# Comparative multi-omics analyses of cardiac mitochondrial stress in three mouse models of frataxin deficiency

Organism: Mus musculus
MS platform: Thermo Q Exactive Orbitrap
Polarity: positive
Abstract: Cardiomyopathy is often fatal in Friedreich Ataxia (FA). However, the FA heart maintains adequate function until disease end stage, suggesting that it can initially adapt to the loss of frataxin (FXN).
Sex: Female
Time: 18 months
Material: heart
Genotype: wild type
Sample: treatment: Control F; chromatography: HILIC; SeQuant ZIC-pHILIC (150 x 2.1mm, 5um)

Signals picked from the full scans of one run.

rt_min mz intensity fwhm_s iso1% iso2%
14.63 178.123 3.9e4 328 - -
14.63 479.961 3.6e4 10 - -
14.63 466.014 3.4e4 24 - -
14.65 204.033 6.2e4 16 - -
14.65 356.076 6.2e4 22 - -
14.67 159.100 3.7e4 297 - -
14.72 164.921 6.7e4 24 - -
14.72 262.897 4.2e4 14 - -
14.74 133.097 3.8e5 25 - -
14.74 158.621 3.0e5 12 17 -
14.74 689.122 3.7e4 14 - -
14.76 189.135 2.2e5 24 - -
14.78 372.216 3.5e4 17 - -
14.80 316.961 4.1e4 55 - -
14.83 203.150 8.0e4 25 - -
14.85 262.907 6.0e4 58 - -
14.85 297.917 4.7e4 20 - -
14.87 290.207 1.1e5 24 - -
14.87 240.925 3.9e4 54 - -
14.89 193.002 3.4e4 116 - -
14.96 218.102 1.6e5 411 - -
14.98 275.025 5.5e4 18 - -
14.98 318.040 5.2e4 21 - -
15.00 236.998 4.1e5 21 8 -
15.00 313.034 6.5e4 17 - -
15.00 215.016 5.6e4 16 - -
15.00 407.031 4.3e4 10 - -
15.00 277.014 4.2e4 22 - -
15.00 369.985 3.9e4 22 - -
15.02 316.051 2.0e5 19 18 -
15.02 297.057 7.6e4 21 - -
15.02 356.957 5.4e4 23 - -
15.02 163.108 3.7e4 18 - -
15.04 354.007 6.8e4 22 - -
15.04 122.077 4.0e4 41 - -
15.04 332.029 3.9e4 22 - -
15.04 258.980 3.5e4 18 - -
15.04 298.995 3.4e4 17 - -
15.07 297.007 5.4e4 23 - -
15.09 268.163 1.1e5 23 - -
